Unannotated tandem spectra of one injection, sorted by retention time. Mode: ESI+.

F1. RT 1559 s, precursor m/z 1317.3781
strong (>30%): 1299.0245 1258.7852 1264.2137 1125.0370 1257.0074 1272.9457 1286.1205 1267.6909 1299.9526 313.7332 571.0132 866.8254 1287.2783 906.4807
medium (5-30%): 1227.4525 1054.3604 1262.8585 1284.6541

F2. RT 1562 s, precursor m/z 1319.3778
strong (>30%): 1300.9849 1261.8993 1282.3678 1302.5393 1037.1584 1138.2611 1283.5551 1273.3669 939.5790 1257.0175 409.2731 768.6675 1205.2096 1180.1000 1155.7688 636.4904 1265.2026 1281.1895

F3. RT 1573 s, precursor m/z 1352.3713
strong (>30%): 355.0157 429.0555 341.0571 430.0142 356.0331 503.0980 431.0497
medium (5-30%): 281.0179 356.9975 341.9632 504.0973 324.9538 414.9574 325.9977 505.1277 342.9334 327.0990 283.0142

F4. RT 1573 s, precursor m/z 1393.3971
strong (>30%): 1375.7366 1374.5734 1292.0232 1365.7095 1357.0935
medium (5-30%): 1333.4009 1310.2377 896.7227 1342.3434 1331.6539 1345.4128 1307.6021 976.1403 1172.1498 1350.0958 1278.2058 1358.3660 899.4507

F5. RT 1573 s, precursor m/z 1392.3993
strong (>30%): 1374.9581 1373.9877 1079.8214 1247.8739 1194.2769
medium (5-30%): 1361.3091 1074.3541 953.1779 1373.0631 1338.7096 963.8386 1334.5562 1329.0430 1236.1831 900.1132 1239.1023 1335.6191 1305.2202

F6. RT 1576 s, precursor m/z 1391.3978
strong (>30%): 1373.7729 1330.9860 1372.6425 1329.8334
medium (5-30%): 1332.1163 1359.2469 1333.5077 1304.1243 1021.1472 1374.6067 1347.3049 1357.3494 1214.3544 1326.0585 922.0228 1306.7987 1275.2797 1070.1263

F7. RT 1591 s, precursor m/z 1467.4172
strong (>30%): 1449.4127
medium (5-30%): 1265.1467 1418.6316 1450.1311 891.9194 1406.6058 1121.0834 1421.3971 1428.4751 523.2241 930.5242 1317.8663 1182.8573 1150.9650 1341.0240 1408.2267 1347.0238 1245.4104

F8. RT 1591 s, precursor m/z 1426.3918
strong (>30%): 428.9724 354.9314 502.9429 340.8710 430.0023
medium (5-30%): 356.0463 431.0778 504.1092 357.0221 505.1143 326.9900 324.9190 341.9233 414.9433 1392.5044 342.9797 1366.0977 417.0548

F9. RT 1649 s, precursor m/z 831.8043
strong (>30%): 572.5339 571.5607 524.4797 525.4568
medium (5-30%): 570.5857 523.4584 575.4935 814.7431 549.4459
weak (<5%): 603.5210

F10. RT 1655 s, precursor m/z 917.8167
strong (>30%): 917.8074 899.8051
medium (5-30%): 900.6854 786.5229 885.7721 635.5250 875.9891 604.5012 882.6984 859.9356 815.8385 618.6470 871.6998 857.6229 843.1354 382.1142 874.3793 209.2515

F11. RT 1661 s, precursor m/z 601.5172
strong (>30%): 319.2596 265.2538 545.4919 263.2223 527.4359 601.5240 339.2871
medium (5-30%): 245.2111 337.2574 509.5248 247.2400 321.2771 583.5810 163.1132 149.0876 135.0430 175.1220 177.1086

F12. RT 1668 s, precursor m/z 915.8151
strong (>30%): 898.7045 616.4882 602.4528 615.4629 618.4717 601.4543 617.4946
medium (5-30%): 897.7480 880.7198 600.4749 604.4988 603.5115 628.4649 599.4771 630.5089
weak (<5%): 590.4672 627.4062 629.5203

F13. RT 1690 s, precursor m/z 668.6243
strong (>30%): 370.2655 371.2547
medium (5-30%): 369.2468 651.5285

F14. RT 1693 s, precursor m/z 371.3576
strong (>30%): 244.1982 260.2296 258.2169 288.2554 274.2480 216.1549 243.1844 234.2066 204.1679 147.0251 162.0970 259.2065 161.0912 190.2065 314.2750 230.1816
medium (5-30%): 215.1817 257.2464

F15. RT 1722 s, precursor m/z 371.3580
strong (>30%): 244.2536 260.2823 258.2577 288.3108 274.2802 243.2430 216.1869 230.2318 190.1389 204.1884 161.0912 259.2642 162.1352 234.2462 147.0799
medium (5-30%): 135.0734 314.3335 189.1719

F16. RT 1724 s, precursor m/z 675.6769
strong (>30%): 306.2238 305.2497 307.2648 657.5608
medium (5-30%): 369.3597 371.2876 619.3337 658.6057 617.5267 370.2378
weak (<5%): 616.4384

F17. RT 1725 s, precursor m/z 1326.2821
strong (>30%): 1308.2954 1309.5004 1295.9802 1280.1862
medium (5-30%): 1307.2308 1266.6959 1267.8866 1293.8956 1317.1237 1291.8260 1281.8014 1279.1628 1239.8063 305.2731 1250.2019 1076.2249 902.4213 1290.1681

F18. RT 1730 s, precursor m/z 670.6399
strong (>30%): 303.2195 653.4727 652.5205 370.3910 371.3661
medium (5-30%): 612.5061 283.2934 635.3950 369.3790 610.5703 267.1810 564.9430 584.8526 662.0588 509.2668 503.3253 496.2981 483.4137

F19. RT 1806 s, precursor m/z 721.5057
strong (>30%): 703.5863 702.9125 663.4700 661.5172
medium (5-30%): 704.6370 685.4871 633.3784 660.8035 675.6373 635.4774 689.2916 577.3549 403.2988 241.0575 690.6135 645.3597 579.4597 371.1529

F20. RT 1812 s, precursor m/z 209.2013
strong (>30%): 191.0754 148.9268 182.2003 166.9966
medium (5-30%): 139.1300 153.1558 152.0921 110.0367 177.0525 192.1191
weak (<5%): 112.0402 168.0109 163.0505 151.1942

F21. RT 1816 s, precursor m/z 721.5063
strong (>30%): 703.6680 702.6980 663.6481 661.5645 704.5259
medium (5-30%): 591.3519 685.6932 603.1175 633.3306 660.7848 675.6335 597.5695 647.1335 689.5903 687.0507 645.4331 369.2531 662.7129

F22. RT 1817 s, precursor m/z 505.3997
strong (>30%): 487.2720 496.7192 497.3761 431.0407 488.3844 447.1617
medium (5-30%): 445.2263 357.1251 282.9987 271.0253 473.1902 417.2111 297.0901 209.0234 344.9143 413.1134 469.2294 285.0456

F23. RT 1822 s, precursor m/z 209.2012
strong (>30%): 190.9870 148.9960 182.1081 166.8105 139.0446
medium (5-30%): 153.1446 163.0740 192.0074 167.9443 100.1355 173.1193 150.9796 182.8024 123.1259 152.0868 137.0286
weak (<5%): 124.0613

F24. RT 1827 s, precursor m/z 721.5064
strong (>30%): 703.5569 702.6509 663.4865 661.2518
medium (5-30%): 647.4232 704.5847 687.3810 633.2629 533.3524 659.6262 591.1662 636.2846 662.4067 634.5579 677.6164 686.5585 443.1476 609.3270

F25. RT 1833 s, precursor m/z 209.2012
strong (>30%): 190.9676 148.9399 182.1267 166.8921 139.0517
medium (5-30%): 100.0420 177.0842 192.1855 153.1089 94.9649
weak (<5%): 109.1000 111.0419

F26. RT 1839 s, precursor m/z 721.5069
strong (>30%): 703.6344 702.6771 663.6381 661.5199 704.5939 633.5178
medium (5-30%): 662.6877 597.5579 689.4834 533.3537 634.5831 660.6375 675.5725 311.3047 658.5734 685.4404 515.2703 385.1502

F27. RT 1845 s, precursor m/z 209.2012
strong (>30%): 191.0119 148.9852 182.1293 139.0700 167.1710
medium (5-30%): 100.0741 152.0374 192.1475 153.0698 134.9509 122.9750
weak (<5%): 173.2206 168.0141

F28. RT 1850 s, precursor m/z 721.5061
strong (>30%): 703.6414 702.7008 663.4135 704.7402 661.4976
medium (5-30%): 660.7779 689.3918 647.1123 659.7559 662.5768 636.1308 603.3383 531.1452 591.3895 633.2515 685.6713 686.6293 351.1164

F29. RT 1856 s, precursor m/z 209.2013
strong (>30%): 191.0482 149.0031 182.2302
medium (5-30%): 167.0663 153.1965 191.9563 163.1781 172.9868
weak (<5%): 168.0079 135.0247

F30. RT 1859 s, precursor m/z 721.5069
strong (>30%): 721.4966 703.5709
medium (5-30%): 702.7213 661.3504 663.5345 704.5160 647.2121 633.2800 591.2067 607.3224 531.2808 687.1629 595.3892 636.2548
weak (<5%): 383.2334 660.0851 385.1661 662.4276

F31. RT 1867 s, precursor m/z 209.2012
strong (>30%): 191.0407 148.9486 182.1285 167.1133
medium (5-30%): 138.9705 153.1766 192.1771 100.0864 113.0607 181.1777 168.0501
weak (<5%): 177.1782 163.0148 137.0982

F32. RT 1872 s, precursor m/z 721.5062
strong (>30%): 721.5074 703.6728
medium (5-30%): 661.4657 663.5268 704.5889 685.5584 647.3525 633.5291 702.6051 662.4365 387.3480 597.4494 431.1666 591.4230 645.4011
weak (<5%): 636.4444 643.4658 675.1349

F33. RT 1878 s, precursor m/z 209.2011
strong (>30%): 191.0300 182.1492 148.9081 166.9740
medium (5-30%): 139.1299 100.0189 150.0666 151.0349 181.1494 153.1326 176.9487 122.0754
weak (<5%): 168.0426

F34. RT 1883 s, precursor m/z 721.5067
strong (>30%): 703.6830 663.5517 702.7360
medium (5-30%): 661.6342 591.4127 704.6200 636.4277 633.3389 647.6938 685.8687 589.4139 660.8199 675.7716 597.5110 677.5600 607.4584 459.3837 485.3373

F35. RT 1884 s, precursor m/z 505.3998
strong (>30%): 496.9998 487.4139 431.1535 447.2395
medium (5-30%): 357.1398 488.4325 209.1268 473.1284 445.1803 283.1191 417.2665 137.0470 285.1303 122.9625 297.2318 486.5227 345.2314 271.3198

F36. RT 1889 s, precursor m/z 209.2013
strong (>30%): 190.9552 148.9118 182.0872 139.0830
medium (5-30%): 167.1448 100.1115 153.0968 192.0689 181.1646
weak (<5%): 134.9514 173.0745 163.0849 152.1109 121.0621

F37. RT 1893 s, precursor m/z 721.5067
strong (>30%): 703.6626 661.2935 702.8203 663.5986 633.1678 591.3239 647.4280
medium (5-30%): 712.3451 704.7457 685.6074 387.2607 687.0524 689.5234 597.5537 691.4664 643.7402 573.3475 636.1281

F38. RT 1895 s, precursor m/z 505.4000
strong (>30%): 496.9380 487.3541 505.3965 447.2955
medium (5-30%): 431.2438 488.2902 357.2217 283.1343 445.3818 209.0402 285.1552 137.0310 464.1325 297.1999 417.2480 211.1627 271.0526 471.1584

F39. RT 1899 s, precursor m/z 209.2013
strong (>30%): 190.9996 149.0059 182.1567
medium (5-30%): 138.9540 167.0813 100.0466 153.1407 163.1363 192.1616 112.9510 181.0978 177.2157
weak (<5%): 151.0749 121.0977 167.8327

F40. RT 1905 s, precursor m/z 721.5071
strong (>30%): 703.6238 702.7064 661.6425 704.6099 662.9853 633.4139
medium (5-30%): 685.6251 591.3216 663.6713 677.6098 647.5003 660.7416 636.4355 597.4692 643.5800 629.1640 637.2632 387.1174

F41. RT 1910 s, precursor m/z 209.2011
strong (>30%): 148.9514 191.0502 167.0470 139.0909 182.1537
medium (5-30%): 100.0341 150.9622 153.1200 190.0826 162.9701 152.0404 168.0950 177.0716
weak (<5%): 166.1340

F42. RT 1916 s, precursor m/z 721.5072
strong (>30%): 703.6103 661.4505 702.6384 663.5334
medium (5-30%): 704.4189 633.5063 636.3544 597.4406 591.3627 685.7252 659.5371 647.1927 662.3794 660.6326 397.1644 689.0130 713.0968 675.6401

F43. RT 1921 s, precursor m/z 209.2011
strong (>30%): 191.0829 149.0309 182.1994 139.0952
medium (5-30%): 167.1336 100.1303 166.1705 190.0968 163.0969 177.1003 181.1232 124.1065 152.1291 137.8907 153.1490
weak (<5%): 192.1962 168.0515

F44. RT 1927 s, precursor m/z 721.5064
strong (>30%): 703.5472 661.2748 702.6868 704.4321
medium (5-30%): 633.4028 663.2979 591.3277 685.5164 647.4142 636.3240 371.0925 603.5428 531.2626 387.1263 705.2751 645.4389 181.0551 401.1282

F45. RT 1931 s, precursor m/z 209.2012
strong (>30%): 191.0095 148.9431 182.1100 167.0455 139.0516
medium (5-30%): 153.0759 168.0672 163.1341 152.1204 151.0322 123.1114
weak (<5%): 121.0606 124.0857

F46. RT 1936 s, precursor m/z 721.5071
strong (>30%): 703.6992 663.5046 702.8371 661.3865 633.4918
medium (5-30%): 591.3832 704.6562 597.3837 662.2714 637.2047 689.5214 533.2288 559.3629 575.4601 647.4517 659.5529 517.4066 636.3561

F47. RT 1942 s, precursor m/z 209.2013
strong (>30%): 191.1711 148.9746 182.2066 139.1256 167.0520
medium (5-30%): 153.1789 167.9628 152.1791 151.0515 138.0352 135.1264
weak (<5%): 163.2127 192.0209

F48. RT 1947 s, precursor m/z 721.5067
strong (>30%): 703.6165 702.6801 663.3788 661.5229 704.5781 597.3515
medium (5-30%): 591.2872 636.2330 660.8128 633.4273 385.2167 387.2116 371.1483 532.9217 634.5563 501.2588 647.5168 645.2985

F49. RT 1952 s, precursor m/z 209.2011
strong (>30%): 190.9740 149.0393 182.1981 167.0550
medium (5-30%): 138.9968 124.0583 151.0283 192.1540 152.1773 163.0930 165.0109
weak (<5%): 181.1343 177.1687

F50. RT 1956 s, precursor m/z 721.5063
strong (>30%): 703.6619 702.6245 661.6259 663.3796
medium (5-30%): 591.3251 704.5975 633.5365 685.7156 636.3762 647.5358 597.5714 675.7425 561.0041 689.6125 529.4354 397.2595 657.8223 589.3646

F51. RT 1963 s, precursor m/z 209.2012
strong (>30%): 191.0986 182.1888 148.9914 139.1783 167.0239
medium (5-30%): 192.1687 166.1857 153.1420 151.0661 152.0504 124.1316 167.9527 163.0913 177.1255

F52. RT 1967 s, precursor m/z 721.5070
strong (>30%): 703.6295 702.7203 661.4401 663.5811 704.4454
medium (5-30%): 591.4040 647.6198 633.3753 662.5530 684.6510 687.4724 497.3845 636.3928 311.2128 539.5862 365.2708 597.5626 685.6185

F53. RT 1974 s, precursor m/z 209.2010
strong (>30%): 191.0074 148.9639 182.1353 167.0322 139.0343
medium (5-30%): 153.1311 166.1939 100.1249 192.0977 167.9997 124.0552 138.1484 182.9064
weak (<5%): 163.1186 137.0760 140.1781 121.0778

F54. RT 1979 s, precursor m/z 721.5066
strong (>30%): 703.7005 661.4366 702.7266 663.4778 633.4985
medium (5-30%): 704.8115 591.3894 636.3743 607.4130 531.2238 501.2791 419.2164 687.5389 595.4976 659.5233 385.1562 373.2035 371.1863

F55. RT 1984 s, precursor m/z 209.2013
strong (>30%): 191.0323 148.9512 139.0302 167.0168
medium (5-30%): 100.1119 190.1947 153.1144 192.0698 166.0636 177.0001 181.0789 150.1229
weak (<5%): 110.0906 172.9959

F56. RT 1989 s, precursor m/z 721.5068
strong (>30%): 703.6768 661.5294 702.6799 663.4807 636.4440 704.5883
medium (5-30%): 591.4672 633.5347 685.5924 659.7446 687.3478 660.5738 689.2341 647.2585 515.2506 573.3441 443.1926 387.2190

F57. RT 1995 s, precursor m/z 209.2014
strong (>30%): 190.9963 148.9514 167.0234 139.1413
medium (5-30%): 153.1608 100.0931 166.0733 181.1207 151.1107
weak (<5%): 165.1831

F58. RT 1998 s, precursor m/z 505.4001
strong (>30%): 209.0786 197.0785 283.1151 123.0416 137.0575 211.0938 271.1148 357.1528
medium (5-30%): 297.1319 431.1883 285.1308 345.1543 223.0945 255.1213 371.1630 181.0838 329.1530 473.1956

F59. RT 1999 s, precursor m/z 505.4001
strong (>30%): 496.6964 487.3396 431.1225 447.1499 357.0506 497.3248 488.2838 283.0800 285.1103 417.1980 445.2016
medium (5-30%): 209.0483 271.0556 211.0793 297.1429 196.9023 371.1413 473.3391

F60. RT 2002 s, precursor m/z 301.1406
strong (>30%): 283.1980 240.1756 241.0768 245.1211 284.1901
medium (5-30%): 213.2288 265.2147 149.0323 155.0484 191.0622 255.2384 237.1561 209.1210 258.7385 172.1327 171.0692 282.1872 178.8933

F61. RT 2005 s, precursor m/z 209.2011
strong (>30%): 191.0203 148.9382 139.0021 182.1537 167.0057
medium (5-30%): 100.1373 152.1720 134.9690 192.1368 166.1632
weak (<5%): 109.1303 151.0510 168.1805 122.0820

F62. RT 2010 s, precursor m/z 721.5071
strong (>30%): 703.5871 702.6256 663.5500 661.1188 633.2411
medium (5-30%): 647.2181 704.5673 662.4999 531.3000 636.3498 401.2243 689.4517 685.5359 597.4183 371.2153 373.1345 675.3881 687.4550

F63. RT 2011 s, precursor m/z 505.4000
strong (>30%): 496.8234 487.2920 431.1548 283.1407 488.3565 357.2048
medium (5-30%): 417.2535 209.1292 285.1534 445.2850 497.4562 446.6805 471.2479 123.0444 197.1629 447.4200 211.1692 271.0816

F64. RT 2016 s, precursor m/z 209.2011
strong (>30%): 191.0179 148.9426 182.1647 167.0847
medium (5-30%): 139.1404 100.0740 153.1280 177.0913 166.1708 151.1209 122.1325
weak (<5%): 110.0771 138.1121

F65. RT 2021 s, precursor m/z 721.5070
strong (>30%): 703.6585 661.5437
medium (5-30%): 663.0045 660.7704 702.5430 647.3683 633.2988 704.6348 689.4026 385.4147 591.3674 636.4942 325.2662 663.6265 459.3101 443.2646 575.5034 685.6208

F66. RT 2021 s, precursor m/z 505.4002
strong (>30%): 209.0787 123.0417 283.1154 197.0787 137.0574 357.1523 211.0945 271.1157 297.1310 431.1885
medium (5-30%): 223.0941 345.1523 285.1307 269.1354 181.0840 371.1620 447.1619 133.0858

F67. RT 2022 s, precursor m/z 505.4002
strong (>30%): 496.8549 487.3174 431.2303 357.1352 447.1772
medium (5-30%): 497.4908 297.1164 209.1229 445.3096 285.0553 417.3347 271.2441 488.4037 471.1403 283.0951 211.1199 371.0962 137.0227

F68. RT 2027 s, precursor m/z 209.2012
strong (>30%): 191.0182 148.9412 182.0951 166.9888 139.0682
medium (5-30%): 153.1007 100.1169 192.0813 83.1126 152.1257 150.0611
weak (<5%): 99.0733

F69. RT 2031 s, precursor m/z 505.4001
strong (>30%): 496.8491 431.1833 487.3116
medium (5-30%): 447.1806 283.1147 357.1356 445.2697 488.3569 209.0177 297.2201 417.2672 211.0081 285.1516 471.1912 345.1000 419.0018 271.1670 463.2556

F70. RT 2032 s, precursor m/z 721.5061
strong (>30%): 197.0787 255.1193 123.0418 371.1634 181.0840 372.1667 137.0569 195.0983 269.1345 373.1605 383.2070 209.0800 357.1533 253.1418 211.0945 283.1139 425.2202 335.3319

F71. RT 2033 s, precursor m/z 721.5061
strong (>30%): 703.5995 702.7205 661.2595 663.4644 704.3662 591.3755 633.2737 636.5456
medium (5-30%): 647.3629 662.7300 685.5446 597.3409 533.2958 689.1827 531.2201 684.5865 686.6752 501.2547

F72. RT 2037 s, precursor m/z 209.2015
strong (>30%): 191.0179 148.9888 182.0514 167.1761
medium (5-30%): 139.1045 153.0900 151.1033 192.1049 121.1619 135.1030 163.0255
weak (<5%): 152.0670

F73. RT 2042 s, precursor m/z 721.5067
strong (>30%): 703.5983 661.4578 704.5413 663.5515 702.5783 633.4020
medium (5-30%): 647.2068 636.2344 591.3605 662.7573 597.5258 373.1765 675.5296 685.4808 689.4722 688.7762 533.3130 687.4916

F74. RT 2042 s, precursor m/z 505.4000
strong (>30%): 209.0788 123.0417 197.0787 283.1153 137.0576 271.1155 357.1518 211.0941 297.1315
medium (5-30%): 431.1890 285.1318 345.1549 223.0930 255.1206 269.1373 195.0992 179.0270 133.0850

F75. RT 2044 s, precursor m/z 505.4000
strong (>30%): 496.9763 487.2990 431.2064
medium (5-30%): 445.1548 283.1206 357.2075 447.2811 211.1260 488.2388 209.1255 417.2636 285.1250 197.1200 297.2144 420.4120 473.1832 463.1635 443.5030

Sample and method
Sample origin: Homo sapiens
Acquired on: LTQ Velos ETD
Material: blood plasma
Method: LC-MS/MS lipidomics positive mode
Clinical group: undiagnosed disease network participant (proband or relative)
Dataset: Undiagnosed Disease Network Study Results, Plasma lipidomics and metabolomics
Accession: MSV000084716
